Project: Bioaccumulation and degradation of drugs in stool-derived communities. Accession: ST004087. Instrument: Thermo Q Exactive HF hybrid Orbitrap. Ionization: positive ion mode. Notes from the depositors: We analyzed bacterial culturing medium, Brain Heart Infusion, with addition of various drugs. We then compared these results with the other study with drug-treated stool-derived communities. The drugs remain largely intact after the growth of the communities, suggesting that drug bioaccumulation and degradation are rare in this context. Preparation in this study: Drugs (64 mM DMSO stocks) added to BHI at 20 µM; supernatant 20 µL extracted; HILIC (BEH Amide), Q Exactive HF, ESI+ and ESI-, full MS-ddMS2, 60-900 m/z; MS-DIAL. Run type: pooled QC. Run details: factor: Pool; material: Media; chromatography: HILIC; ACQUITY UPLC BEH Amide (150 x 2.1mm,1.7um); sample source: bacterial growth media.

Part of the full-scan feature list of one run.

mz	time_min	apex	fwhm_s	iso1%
370.209	2.83	9.2e5	7	-
395.229	2.83	7.7e5	2	-
458.298	2.83	6.1e5	6	-
377.222	2.83	5.7e5	2	-
388.219	2.83	5.3e5	4	-
417.199	2.83	5.2e5	4	-
499.324	2.83	3.4e5	2	-
159.077	2.84	4.5e6	4	-
301.151	2.84	3.3e6	2	-
566.294	2.84	2.5e6	2	25
238.155	2.84	2.4e6	3	15
131.129	2.84	1.9e6	2	-
283.650	2.84	1.7e6	2	-
364.154	2.84	1.5e6	2	-
447.227	2.84	1.5e6	2	59
373.256	2.84	1.5e6	3	-
415.194	2.84	1.4e6	2	-
359.193	2.84	1.2e6	2	-
408.235	2.84	1.2e6	2	-
354.214	2.84	1.1e6	2	-
218.186	2.84	8.9e5	2	-
228.171	2.84	7.5e5	3	-
365.219	2.84	7.4e5	3	-
371.240	2.84	7.1e5	3	-
186.124	2.84	4.7e5	2	-
324.663	2.84	4.3e5	2	-
254.150	2.84	4.1e5	5	-
326.182	2.85	3.9e6	3	16
204.098	2.85	2.2e6	2	-
458.225	2.85	2.0e6	3	-
212.139	2.85	1.7e6	2	-
198.053	2.85	1.3e6	2	-
374.204	2.85	5.4e5	3	-
422.240	2.85	5.0e5	2	-
264.169	2.85	4.3e5	4	-
238.045	2.85	4.3e5	2	-
468.293	2.85	3.9e5	2	-
272.124	2.85	3.5e5	2	-
552.230	2.85	3.9e6	2	33
644.308	2.85	3.8e6	2	31
454.303	2.85	2.6e6	3	29
274.213	2.85	2.6e6	2	-
723.365	2.85	2.1e6	2	137
713.420	2.85	2.0e6	3	44
315.166	2.85	2.0e6	2	-
227.655	2.85	1.8e6	3	-
511.251	2.85	1.5e6	3	-
343.234	2.85	1.2e6	5	-
649.863	2.85	5.6e5	2	-
99.303	2.85	4.4e5	2	-
173.021	2.85	4.0e5	2	-
514.299	2.85	3.4e5	2	-
299.687	2.85	3.4e5	2	-
334.161	2.86	3.6e6	2	14
290.135	2.86	3.2e6	3	14
341.218	2.86	2.3e6	3	15
463.204	2.86	2.2e6	2	18
387.188	2.86	1.9e6	2	-
213.171	2.86	1.5e6	2	-
519.293	2.86	1.4e6	2	26
450.257	2.86	1.2e6	3	-
502.299	2.86	1.2e6	2	-
351.203	2.86	1.2e6	3	-
319.150	2.86	1.1e6	2	-
533.268	2.86	9.6e5	2	50
428.214	2.86	9.0e5	3	-
131.333	2.86	6.8e5	2	-
434.225	2.86	6.8e5	3	-
157.134	2.86	6.6e5	2	-
385.220	2.86	6.2e5	2	-
460.234	2.86	4.9e5	2	-
131.336	2.86	4.4e5	3	-
582.288	2.86	4.0e5	2	-
260.161	2.86	3.4e5	3	-
252.108	2.87	4.3e6	3	9
86.097	2.87	2.9e6	11	-
234.097	2.87	2.3e6	4	-
442.748	2.87	2.2e6	2	53
278.135	2.87	1.3e6	3	-
211.108	2.87	1.2e6	2	-
365.106	2.87	1.1e6	2	-
174.160	2.87	9.6e5	3	-
288.228	2.87	9.3e5	2	-
403.182	2.87	8.9e5	2	-
287.117	2.87	8.3e5	2	-
679.684	2.87	6.8e5	3	148
507.269	2.87	6.7e5	2	-
405.782	2.87	5.8e5	2	-
757.374	2.87	5.3e5	4	-
409.244	2.87	5.2e5	4	-
303.174	2.87	5.1e5	2	-
369.729	2.87	4.9e5	2	-
268.166	2.87	4.5e5	3	-
423.224	2.87	3.5e5	4	-
203.139	2.88	3.4e6	3	11
405.198	2.88	3.3e6	2	16
375.235	2.88	3.1e6	4	16
416.214	2.88	2.6e6	2	14
661.331	2.88	2.5e6	2	88
600.299	2.88	2.4e6	2	26
428.262	2.88	2.2e6	2	25
418.266	2.88	1.7e6	3	24
724.315	2.88	1.3e6	2	41
443.218	2.88	1.3e6	2	49
267.101	2.88	1.1e6	2	-
409.220	2.88	1.1e6	3	-
444.282	2.88	1.0e6	4	-
358.172	2.88	8.6e5	2	-
559.272	2.88	8.6e5	2	-
300.167	2.88	8.5e5	2	-
198.087	2.88	7.2e5	4	-
485.235	2.88	6.9e5	2	-
214.635	2.88	6.2e5	2	-
325.113	2.88	5.5e5	2	-
223.075	2.88	5.4e5	2	-
318.130	2.88	5.3e5	3	-
529.334	2.88	5.3e5	2	-
427.230	2.88	5.2e5	4	-
373.184	2.88	5.2e5	2	-
432.282	2.88	5.2e5	5	-
596.377	2.88	5.1e5	2	-
488.283	2.88	5.0e5	4	-
323.145	2.88	3.9e5	3	-
326.145	2.88	3.7e5	4	-
669.357	2.88	3.7e5	2	-
332.146	2.88	3.6e5	4	-
206.152	2.88	4.6e6	3	21
414.271	2.88	3.3e6	2	19
373.245	2.88	2.6e6	3	-
443.743	2.88	2.6e6	3	57
187.126	2.88	1.5e6	3	-
416.262	2.88	1.4e6	6	23
398.204	2.88	1.3e6	2	-
435.208	2.88	1.1e6	2	-
626.387	2.88	7.1e5	2	-
381.213	2.88	7.1e5	4	-
422.735	2.88	4.9e5	2	-
313.698	2.88	4.7e5	2	-
352.727	2.88	4.6e5	2	-
278.676	2.88	4.0e5	2	-
331.161	2.89	4.2e6	3	14
369.250	2.89	3.4e6	2	21
357.250	2.89	3.3e6	2	16
179.128	2.89	3.2e6	2	22
185.128	2.89	3.0e6	3	20
294.167	2.89	2.2e6	2	-
360.687	2.89	2.0e6	4	38
400.255	2.89	1.7e6	2	-
111.559	2.89	1.1e6	2	-
147.587	2.89	9.8e5	2	-
419.177	2.89	8.4e5	5	-
589.283	2.89	7.8e5	3	-
111.562	2.89	7.7e5	2	-
521.277	2.89	5.9e5	2	-
349.191	2.89	5.5e5	2	-
499.299	2.89	5.2e5	2	-
250.166	2.89	4.9e5	3	-
224.623	2.89	4.8e5	2	-
421.193	2.89	4.1e5	4	-
280.165	2.89	3.5e5	2	-
168.077	2.90	4.5e6	2	-
549.303	2.90	3.6e6	2	32
180.087	2.90	1.7e6	3	-
345.177	2.90	1.4e6	3	-
462.220	2.90	1.3e6	2	-
275.155	2.90	1.2e6	2	47
383.204	2.90	1.2e6	4	-
425.724	2.90	9.8e5	2	-
547.291	2.90	7.2e5	3	-
489.230	2.90	6.8e5	4	-
61.545	2.90	6.7e5	2	-
257.161	2.90	6.4e5	2	-
474.268	2.90	5.6e5	5	-
68.546	2.90	5.2e5	2	-
460.276	2.90	5.1e5	4	-
247.178	2.90	4.8e5	4	-
372.188	2.90	4.7e5	6	-
61.546	2.90	4.5e5	2	-
224.139	2.90	4.4e5	4	-
608.296	2.90	3.9e5	2	-
68.547	2.90	3.7e5	2	-
473.291	2.90	3.5e5	3	-
486.292	2.90	3.4e5	3	-
331.209	2.90	4.5e6	2	-
679.353	2.90	4.3e6	2	39
189.135	2.90	3.5e6	2	-
205.082	2.90	3.2e6	4	9
163.071	2.90	3.1e6	3	-
374.240	2.90	2.4e6	5	-
402.246	2.90	2.3e6	3	23
382.686	2.90	2.3e6	2	39
422.251	2.90	2.1e6	3	24
170.092	2.90	2.1e6	3	-
388.256	2.90	2.1e6	5	-
312.167	2.90	2.0e6	2	-
348.140	2.90	1.7e6	2	-
617.651	2.90	1.2e6	2	109
413.763	2.90	1.0e6	2	-
504.249	2.90	9.8e5	2	-
412.219	2.90	9.7e5	1	-
546.240	2.90	9.2e5	4	41
455.225	2.90	8.8e5	4	36
306.130	2.90	8.5e5	3	-
188.139	2.90	8.1e5	2	-
764.365	2.90	8.1e5	2	-
187.071	2.90	7.8e5	3	-
612.372	2.90	7.1e5	2	-
489.277	2.90	6.9e5	2	-
369.188	2.90	5.8e5	2	-
363.201	2.90	5.6e5	3	-
370.172	2.90	5.2e5	4	-
386.203	2.90	5.0e5	2	-
621.819	2.90	4.9e5	2	77
275.135	2.90	4.8e5	2	-
413.214	2.90	4.3e5	2	-
548.294	2.90	4.3e5	2	-
318.677	2.90	4.1e5	3	-
263.635	2.90	3.6e5	3	-
310.176	2.91	4.0e6	2	17
259.140	2.91	3.9e6	3	11
373.172	2.91	2.7e6	2	14
631.276	2.91	1.9e6	2	26
802.446	2.91	1.4e6	2	27
545.256	2.91	9.8e5	2	-
225.124	2.91	9.6e5	2	-
368.698	2.91	8.4e5	2	-
522.267	2.91	8.1e5	2	-
485.772	2.91	5.9e5	3	-
406.182	2.91	5.3e5	3	-
581.815	2.91	4.6e5	2	-
240.097	2.91	4.4e5	4	-
346.209	2.91	4.3e5	2	-
544.320	2.91	4.3e5	3	-
449.188	2.91	3.8e5	3	-
402.198	2.91	3.6e5	5	-
259.129	2.91	4.4e6	2	-
277.103	2.91	4.0e6	2	10
116.034	2.91	3.7e6	2	-
328.106	2.91	3.4e6	2	12
204.098	2.91	2.6e6	2	-
74.024	2.91	1.5e6	2	-
405.711	2.91	1.2e6	2	55
561.252	2.91	1.1e6	2	-
264.108	2.91	8.0e5	3	-
389.216	2.91	6.6e5	3	-
546.289	2.91	5.6e5	2	-
317.146	2.91	5.4e5	3	-
265.195	2.91	5.2e5	3	-
556.299	2.91	5.1e5	3	-
700.327	2.91	4.7e5	3	-
886.415	2.91	4.6e5	2	-
523.225	2.91	3.9e5	2	-
339.140	2.91	3.8e5	2	-
633.346	2.91	3.8e5	7	-
318.203	2.91	3.7e5	3	-
279.198	2.91	3.4e5	3	-
235.093	2.92	4.0e6	2	9
282.118	2.92	3.8e6	5	12
157.109	2.92	3.4e6	2	16
305.146	2.92	3.3e6	2	12
303.203	2.92	3.1e6	3	15
324.059	2.92	2.3e6	2	-
161.129	2.92	2.2e6	2	-
262.104	2.92	2.0e6	2	-
192.087	2.92	1.8e6	2	-
403.230	2.92	1.7e6	4	19
274.103	2.92	1.5e6	2	-
646.323	2.92	1.5e6	3	159
133.584	2.92	1.4e6	2	-
220.082	2.92	1.3e6	2	-
408.210	2.92	1.2e6	2	-
238.092	2.92	1.0e6	2	-
253.085	2.92	9.0e5	2	-
112.051	2.92	8.5e5	2	-
294.155	2.92	8.1e5	2	-
249.145	2.92	7.2e5	2	-
378.151	2.92	7.2e5	2	-
264.119	2.92	7.0e5	2	-
590.298	2.92	6.3e5	2	96
283.153	2.92	5.7e5	2	-
411.161	2.92	5.5e5	2	-
222.097	2.92	4.6e5	2	-
388.183	2.92	3.6e5	2	-
145.061	2.92	3.6e5	2	-
253.130	2.93	4.3e6	3	11
295.114	2.93	4.0e6	2	-
143.105	2.93	3.5e6	2	-
250.092	2.93	1.4e6	2	-
231.098	2.93	1.3e6	3	-
309.129	2.93	1.1e6	2	-
259.093	2.93	1.0e6	2	-
313.175	2.93	1.0e6	2	-
292.103	2.93	8.8e5	2	-
381.711	2.93	8.7e5	2	50
280.139	2.93	7.4e5	2	-
435.173	2.93	6.5e5	2	-
389.167	2.93	6.1e5	2	-
347.156	2.93	5.6e5	7	-
344.200	2.93	5.1e5	2	-
322.180	2.93	4.8e5	2	-
277.656	2.93	4.4e5	2	-
323.665	2.93	4.4e5	2	-
234.109	2.94	3.3e6	4	9
375.224	2.94	2.9e6	7	22
285.204	2.94	2.5e6	2	10
136.590	2.94	2.4e6	2	-
361.220	2.94	1.3e6	2	-
361.208	2.94	9.6e5	5	-
436.241	2.94	8.5e5	3	-
380.203	2.94	6.5e5	2	-
481.160	2.94	6.2e5	2	-
666.663	2.94	4.6e5	2	115
395.204	2.94	4.1e5	2	-
70.066	2.94	4.1e5	6	-
445.277	2.94	4.0e5	3	-
272.172	2.94	4.1e6	3	14
476.199	2.94	3.1e6	2	23
446.261	2.94	3.0e6	2	21
364.066	2.94	2.8e6	2	-
589.310	2.94	1.3e6	2	66
261.119	2.94	1.1e6	2	-
95.061	2.94	1.1e6	2	-
83.061	2.94	9.7e5	2	-
404.251	2.94	9.2e5	4	-
221.077	2.94	8.6e5	2	-
400.719	2.94	6.8e5	2	-
440.238	2.94	6.7e5	2	-
427.230	2.94	6.6e5	2	-
152.057	2.94	6.1e5	2	-
342.178	2.94	5.2e5	3	-
533.294	2.94	4.4e5	2	-
157.074	2.95	3.4e6	2	-
257.197	2.95	2.1e6	2	-
675.284	2.95	1.5e6	2	-
695.674	2.95	1.4e6	2	146
260.172	2.95	1.4e6	2	-
193.082	2.95	1.2e6	2	-
414.246	2.95	1.1e6	4	-
290.207	2.95	9.7e5	3	-
675.330	2.95	8.8e5	3	-
251.192	2.95	8.6e5	2	-
93.045	2.95	7.4e5	2	-
265.239	2.95	7.3e5	5	-
111.056	2.95	4.5e5	4	-
460.252	2.95	4.4e5	9	-
158.093	2.96	3.0e6	2	-
400.231	2.96	1.4e6	3	-
336.140	2.96	1.3e6	2	-
252.135	2.96	1.3e6	2	-
315.203	2.96	1.2e6	3	-
181.157	2.96	1.1e6	2	-
582.302	2.96	1.1e6	3	73
574.807	2.96	8.8e5	3	96
388.231	2.96	8.8e5	4	-
432.244	2.96	6.8e5	9	-
82.053	2.96	5.6e5	2	-
197.101	2.96	3.9e5	2	-
114.103	2.96	3.8e5	2	-
457.277	2.96	2.3e6	2	20
577.247	2.96	2.0e6	2	-
263.087	2.96	2.0e6	3	-
118.065	2.96	1.7e6	31	-
174.135	2.96	1.3e6	2	-
112.087	2.96	1.2e6	2	-
258.187	2.96	9.1e5	2	-
175.770	2.96	8.5e5	2	-
408.234	2.96	7.8e5	5	-
275.179	2.96	5.8e5	2	-
439.238	2.96	4.5e5	3	-
490.215	2.97	2.5e6	2	30
138.137	2.97	2.1e6	2	-
317.193	2.97	1.5e6	3	-
360.224	2.97	1.3e6	4	-
322.708	2.97	1.3e6	2	-
92.131	2.97	1.3e6	2	-
147.614	2.97	1.1e6	2	-
146.614	2.97	1.1e6	1	-
313.187	2.97	1.0e6	2	-
112.076	2.97	9.2e5	2	-
101.108	2.97	8.2e5	2	-
207.627	2.97	6.8e5	4	-
241.130	2.97	6.4e5	3	-
431.261	2.97	6.3e5	4	-
239.648	2.97	5.2e5	4	-
329.194	2.97	5.1e5	4	-
611.305	2.97	5.1e5	3	-
670.353	2.97	4.4e5	3	-
258.128	2.97	4.3e5	3	-
609.299	2.97	3.6e5	2	-
430.241	2.97	3.6e6	2	16
372.224	2.97	2.1e6	3	-
191.066	2.97	7.7e5	3	-
229.676	2.97	6.9e5	2	-
102.092	2.97	6.8e5	4	-
301.187	2.97	6.4e5	2	-
390.235	2.97	6.2e5	3	-
478.598	2.97	6.1e5	2	-
398.240	2.97	5.1e5	2	-
146.129	2.97	4.9e5	2	-
438.736	2.97	4.9e5	4	-
